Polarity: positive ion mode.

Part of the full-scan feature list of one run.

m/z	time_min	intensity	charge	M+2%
114.968	12.30	8.6e0	-	-
102.509	12.30	5.1e0	-	-
117.962	12.30	9.0e0	-	-
113.971	12.31	3.2e1	-	-
165.985	12.32	1.1e1	-	-
146.977	12.32	7.1e0	-	-
186.965	12.33	3.5e1	-	-
145.952	12.33	1.7e1	-	-
128.956	12.34	1.8e1	-	-
143.959	12.35	2.8e1	-	-
102.096	12.35	5.3e0	-	-
141.988	12.37	2.7e1	-	-
100.019	12.37	1.0e1	-	-
568.369	12.38	6.1e0	-	-
167.985	12.38	5.1e0	-	-
101.015	12.39	6.1e0	-	-
184.985	12.40	3.9e1	-	-
156.986	12.40	1.2e1	-	-
111.523	12.41	3.6e1	-	-
101.076	12.41	1.0e1	-	-
159.966	12.41	6.1e0	-	-
137.968	12.43	1.3e1	-	-
113.967	12.44	3.5e1	-	-
243.884	12.44	2.1e1	-	-
143.963	12.45	3.3e1	-	-
141.966	12.47	4.6e1	-	-
125.965	12.47	1.0e1	-	-
109.523	12.47	7.1e0	-	-
183.970	12.47	5.1e0	-	-
182.963	12.48	2.4e1	-	-
130.969	12.48	1.7e1	-	-
101.071	12.48	9.1e0	-	-
101.010	12.48	7.3e0	-	-
142.990	12.49	1.3e1	-	-
302.141	12.49	5.1e0	-	-
140.998	12.50	2.7e1	-	-
165.991	12.50	2.1e1	-	-
150.031	12.50	5.1e0	-	-
241.879	12.51	2.1e1	1	-
128.953	12.51	1.6e1	-	-
111.524	12.52	4.8e1	-	-
301.133	12.52	1.8e1	-	-
117.964	12.52	1.1e1	-	-
153.959	12.52	9.3e0	-	-
102.510	12.52	5.7e0	-	-
113.019	12.53	2.3e1	-	-
145.956	12.53	1.6e1	-	-
101.075	12.53	1.1e1	-	-
111.980	12.55	1.1e1	-	-
102.090	12.56	6.1e0	-	-
184.982	12.57	3.9e1	-	-
245.880	12.57	7.1e0	-	-
142.984	12.57	1.3e1	-	-
101.510	12.57	9.1e0	-	-
143.965	12.58	4.2e1	-	-
138.972	12.58	7.1e0	-	-
114.975	12.58	5.8e0	-	-
102.031	12.58	5.1e0	-	-
111.926	12.59	7.1e0	-	-
159.968	12.59	7.1e0	-	-
145.960	12.60	1.6e1	-	-
139.991	12.61	5.6e1	-	-
141.961	12.61	3.3e1	-	-
301.126	12.62	2.0e1	-	-
165.987	12.62	1.5e1	-	-
243.876	12.62	1.8e1	-	-
276.044	12.62	5.1e0	-	-
112.091	12.63	1.1e1	-	-
101.012	12.64	8.1e0	-	-
101.971	12.65	5.1e0	-	-
109.524	12.66	6.1e0	-	-
140.997	12.67	3.3e1	-	-
335.239	12.67	1.4e1	-	-
241.877	12.68	2.4e1	-	-
149.020	12.68	2.1e1	-	-
142.991	12.68	1.2e1	-	-
149.025	12.68	2.2e1	-	-
112.970	12.68	1.1e1	-	-
143.963	12.69	3.8e1	-	-
158.965	12.69	3.7e1	-	-
114.014	12.70	6.1e0	-	-
186.977	12.71	2.5e1	-	-
117.962	12.71	1.2e1	-	-
101.073	12.72	1.4e1	-	-
279.135	12.72	5.1e0	-	-
100.016	12.73	1.5e1	-	-
100.957	12.73	5.1e0	-	-
115.969	12.74	2.9e1	-	-
149.031	12.74	2.1e1	-	-
301.131	12.74	1.8e1	-	-
130.971	12.77	9.1e0	-	-
101.017	12.78	8.1e0	-	-
492.241	12.78	7.1e0	-	-
143.962	12.79	3.7e1	-	-
137.970	12.79	1.2e1	-	-
165.987	12.80	1.8e1	-	-
101.078	12.80	1.3e1	-	-
114.024	12.80	5.1e0	-	-
101.514	12.83	1.2e1	-	-
531.231	12.84	2.1e1	-	-
114.974	12.84	5.8e0	-	-
137.967	12.84	1.7e1	-	-
101.012	12.84	9.1e0	-	-
532.247	12.84	9.1e0	-	-
338.262	12.85	2.2e1	-	-
159.968	12.85	6.1e0	-	-
182.964	12.86	2.8e1	-	-
125.969	12.86	9.4e0	-	-
184.982	12.88	4.8e1	-	-
282.889	12.88	5.6e0	-	-
532.247	12.89	9.1e0	-	-
143.964	12.90	4.4e1	-	-
130.971	12.90	9.1e0	-	-
156.988	12.90	7.2e0	-	-
113.018	12.90	2.8e1	-	-
149.022	12.91	1.4e1	-	-
243.876	12.92	2.9e1	-	-
141.990	12.92	2.2e1	-	-
895.421	12.92	1.1e1	-	-
115.968	12.93	3.2e1	-	-
550.385	12.93	6.1e0	-	-
158.965	12.95	3.9e1	-	-
100.014	12.96	1.7e1	-	-
338.264	12.97	1.4e1	-	-
111.523	12.98	4.4e1	-	-
144.984	12.98	6.1e0	-	-
313.889	12.99	8.5e0	-	-
102.134	12.99	6.1e0	-	-
113.969	13.00	2.5e1	-	-
186.981	13.00	2.3e1	-	-
223.987	13.01	2.5e1	-	-
465.178	13.02	2.1e1	-	-
549.382	13.02	1.8e1	-	-
873.444	13.02	1.6e1	-	-
271.190	13.02	7.1e0	-	-
244.888	13.02	6.5e0	-	-
711.396	13.03	2.2e1	-	-
141.001	13.04	2.8e1	-	-
141.989	13.05	2.4e1	-	-
284.900	13.05	1.2e1	-	-
550.365	13.06	8.1e0	-	-
335.136	13.06	6.1e0	-	-
113.020	13.07	2.2e1	-	-
100.017	13.08	1.9e1	-	-
241.882	13.08	1.9e1	-	-
117.965	13.09	1.7e1	-	-
895.418	13.10	3.2e1	-	-
182.954	13.10	2.6e1	-	-
142.990	13.10	1.8e1	-	-
256.907	13.10	1.1e1	-	-
101.015	13.10	8.1e0	-	-
435.214	13.10	7.1e0	-	-
100.957	13.10	5.2e0	-	-
532.380	13.11	1.5e1	-	-
143.961	13.12	4.6e1	-	-
153.962	13.12	1.3e1	-	-
509.259	13.12	1.2e1	-	-
895.407	13.12	3.3e1	-	-
873.449	13.12	1.7e1	-	-
141.956	13.13	2.9e1	-	-
110.021	13.14	2.3e1	-	-
338.258	13.14	1.6e1	-	-
130.974	13.14	1.1e1	-	-
141.984	13.16	3.8e1	-	-
128.957	13.16	1.5e1	-	-
301.124	13.17	6.1e0	-	-
241.875	13.17	2.4e1	-	-
114.015	13.18	7.1e0	-	-
156.997	13.19	9.3e0	-	-
154.961	13.19	8.8e0	-	-
158.962	13.20	2.9e1	-	-
711.407	13.20	1.3e1	-	-
115.969	13.21	3.1e1	-	-
466.198	13.21	5.5e0	-	-
284.893	13.23	1.7e1	-	-
143.960	13.24	5.0e1	-	-
101.073	13.24	1.6e1	-	-
117.966	13.24	1.4e1	-	-
184.984	13.25	5.1e1	-	-
140.996	13.25	3.5e1	-	-
114.014	13.26	7.1e0	-	-
141.959	13.27	2.6e1	-	-
391.260	13.28	8.1e0	-	-
100.964	13.28	6.1e0	-	-
113.520	13.29	6.1e0	-	-
178.989	13.31	1.0e1	-	-
101.512	13.31	8.1e0	-	-
102.038	13.31	5.1e0	-	-
100.014	13.32	1.5e1	-	-
138.979	13.32	1.3e1	-	-
158.959	13.34	2.5e1	-	-
140.997	13.34	3.2e1	-	-
141.987	13.34	3.1e1	-	-
156.985	13.35	1.2e1	-	-
291.875	13.36	9.1e0	-	-
142.990	13.37	1.8e1	-	-
101.074	13.37	1.6e1	-	-
241.877	13.39	1.8e1	-	-
100.017	13.39	1.6e1	-	-
125.968	13.39	1.3e1	-	-
149.024	13.39	9.1e0	-	-
101.509	13.39	9.0e0	-	-
483.244	13.39	3.4e1	-	-
112.520	13.39	3.2e1	-	-
128.955	13.40	1.0e1	-	-
115.969	13.41	3.2e1	-	-
686.077	13.41	6.1e0	-	-
103.967	13.41	5.1e0	-	-
158.964	13.42	2.5e1	-	-
506.222	13.43	2.9e1	-	-
366.353	13.44	1.2e1	-	-
154.965	13.45	1.5e1	-	-
137.967	13.45	1.4e1	-	-
100.961	13.45	1.1e1	-	-
290.597	13.45	2.1e1	-	-
138.982	13.46	1.6e1	-	-
270.084	13.47	2.8e1	-	-
114.021	13.47	1.3e1	-	-
184.984	13.48	5.3e1	-	-
337.256	13.48	3.4e1	-	-
537.148	13.48	1.8e1	-	-
366.337	13.48	9.4e0	-	-
115.967	13.50	3.3e1	-	-
466.231	13.50	2.3e1	-	-
110.023	13.50	2.3e1	-	-
102.127	13.50	5.1e0	-	-
163.994	13.51	7.1e0	-	-
112.520	13.52	2.8e1	-	-
435.239	13.52	1.3e1	-	-
536.147	13.52	1.2e1	-	-
284.897	13.53	1.3e1	-	-
304.966	13.53	1.1e1	-	-
178.990	13.53	8.1e0	-	-
580.171	13.54	7.1e0	-	-
641.050	13.54	7.1e0	-	-
101.509	13.55	8.1e0	-	-
149.024	13.56	1.1e1	-	-
338.259	13.56	9.7e0	-	-
291.108	13.56	6.1e0	-	-
110.971	13.56	5.1e0	-	-
153.962	13.58	8.1e0	-	-
140.999	13.59	3.5e1	-	-
270.088	13.60	3.0e1	-	-
506.215	13.61	2.9e1	-	-
186.979	13.61	2.9e1	-	-
138.978	13.61	1.4e1	-	-
291.593	13.61	8.3e0	-	-
100.977	13.61	5.1e0	-	-
448.236	13.62	2.0e1	-	-
153.968	13.62	9.5e0	-	-
114.017	13.62	9.1e0	-	-
115.968	13.63	3.2e1	-	-
243.879	13.64	3.0e1	-	-
165.982	13.64	2.0e1	-	-
102.094	13.64	6.1e0	-	-
101.075	13.65	1.8e1	-	-
125.976	13.65	1.1e1	-	-
158.963	13.66	2.2e1	-	-
540.149	13.66	1.5e1	-	-
542.115	13.66	6.7e0	-	-
140.997	13.67	4.3e1	-	-
113.967	13.67	2.1e1	-	-
101.011	13.67	1.2e1	-	-
564.504	13.67	5.1e0	-	-
100.965	13.67	1.2e1	-	-
141.987	13.69	3.6e1	-	-
506.217	13.69	2.9e1	-	-
541.155	13.69	2.5e1	-	-
483.244	13.71	2.7e1	-	-
115.970	13.71	2.6e1	-	-
536.459	13.71	7.1e0	-	-
270.086	13.72	2.2e1	-	-
145.957	13.72	2.0e1	-	-
570.418	13.72	7.1e0	-	-
466.234	13.72	1.5e1	-	-
448.215	13.72	1.2e1	-	-
291.597	13.72	1.0e1	-	-
639.078	13.73	1.1e1	-	-
588.492	13.74	6.1e0	-	-
114.015	13.75	1.1e1	-	-
112.523	13.76	2.9e1	-	-
142.990	13.76	2.0e1	-	-
144.986	13.76	1.2e1	-	-
663.397	13.76	6.1e0	-	-
578.513	13.76	5.1e0	-	-
140.994	13.77	4.2e1	-	-
539.152	13.78	5.0e1	-	-
483.248	13.78	2.2e1	-	-
241.880	13.78	2.0e1	-	-
158.963	13.78	2.0e1	-	-
178.988	13.78	7.1e0	-	-
100.015	13.78	1.8e1	-	-
188.983	13.80	5.1e0	-	-
541.146	13.81	2.4e1	-	-
443.305	13.81	5.1e0	-	-
102.099	13.81	5.1e0	-	-
312.243	13.82	3.6e1	-	-
113.970	13.82	2.0e1	-	-
165.989	13.82	1.5e1	-	-
578.535	13.83	6.1e0	-	-
114.022	13.83	9.1e0	-	-
483.238	13.84	2.0e1	-	-
102.509	13.84	6.1e0	-	-
161.969	13.85	5.1e0	-	-
290.599	13.86	1.3e1	-	-
137.966	13.86	8.0e0	-	-
312.252	13.87	4.3e1	-	-
141.958	13.87	2.5e1	-	-
506.225	13.87	2.5e1	-	-
223.986	13.88	2.0e1	-	-
399.281	13.88	1.1e1	-	-
646.566	13.88	8.1e0	-	-
186.977	13.89	3.4e1	-	-
291.878	13.89	8.6e0	-	-
100.963	13.89	6.1e0	-	-
142.993	13.89	2.0e1	-	-
594.570	13.89	6.1e0	-	-
113.522	13.90	8.1e0	-	-
273.162	13.90	7.1e0	-	-
185.989	13.91	7.1e0	-	-
282.228	13.91	5.1e0	-	-
110.021	13.92	2.1e1	-	-
101.019	13.92	1.1e1	-	-
448.222	13.93	1.3e1	-	-
140.953	13.93	9.2e0	-	-
550.349	13.94	1.4e1	-	-
149.028	13.94	8.1e0	-	-
256.910	13.94	1.3e1	-	-
137.970	13.94	1.1e1	-	-
156.995	13.94	1.1e1	-	-
408.346	13.94	8.1e0	-	-
102.126	13.94	5.7e0	-	-
140.997	13.95	3.8e1	-	-
243.877	13.96	3.9e1	-	-
506.210	13.96	1.6e1	-	-
114.014	13.96	7.6e0	-	-
102.096	13.96	7.3e0	-	-
580.173	13.96	6.1e0	-	-
465.237	13.97	5.3e1	1	-
145.959	13.97	2.5e1	-	-
167.983	13.97	6.1e0	-	-
101.512	13.98	9.1e0	-	-
648.577	13.98	8.9e0	-	-
245.872	13.99	2.1e1	-	-
241.879	13.99	1.6e1	-	-
702.461	14.00	5.1e0	-	-
337.253	14.00	1.5e1	-	-
487.325	14.00	1.1e1	-	-
453.732	14.00	7.3e0	-	-
141.982	14.01	4.1e1	-	-
101.014	14.02	1.1e1	-	-
250.857	14.02	7.1e0	-	-
496.454	14.02	7.1e0	-	-
153.949	14.02	6.1e0	-	-
312.248	14.03	3.2e1	-	-
186.980	14.03	3.1e1	-	-
284.897	14.03	2.3e1	-	-
483.240	14.03	1.9e1	-	-
114.019	14.03	1.3e1	-	-
243.877	14.04	4.4e1	-	-
101.509	14.05	8.1e0	-	-
128.956	14.05	8.1e0	-	-
102.130	14.05	8.1e0	-	-
650.584	14.05	6.1e0	-	-
182.964	14.06	2.4e1	-	-
158.960	14.06	1.4e1	-	-
117.964	14.06	1.0e1	-	-
113.968	14.08	2.1e1	-	-
313.892	14.08	1.3e1	-	-
256.904	14.08	1.2e1	-	-
156.988	14.08	1.1e1	-	-
137.966	14.08	9.3e0	-	-
579.298	14.08	6.1e0	-	-
114.016	14.09	1.2e1	-	-
340.334	14.09	1.0e1	-	-
101.512	14.10	1.3e1	-	-
149.024	14.10	1.1e1	-	-
355.265	14.11	2.1e1	-	-
241.879	14.13	1.7e1	-	-
487.322	14.13	1.7e1	-	-
100.959	14.13	1.0e1	-	-
187.980	14.13	8.1e0	-	-
103.963	14.13	5.1e0	-	-
243.881	14.14	4.6e1	-	-
279.224	14.14	3.1e1	-	-
102.510	14.14	5.1e0	-	-
141.988	14.15	5.0e1	-	-
378.332	14.15	1.2e1	-	-
245.228	14.15	7.1e0	-	-
112.962	14.15	5.6e0	-	-
182.969	14.16	2.7e1	-	-
144.989	14.16	1.5e1	-	-
335.133	14.16	1.4e1	-	-
236.925	14.16	5.1e0	-	-
137.970	14.16	1.3e1	-	-
578.526	14.17	1.2e1	-	-
167.983	14.17	8.1e0	-	-
497.273	14.18	2.8e1	-	-
551.389	14.18	5.5e0	-	-
140.995	14.19	4.9e1	-	-
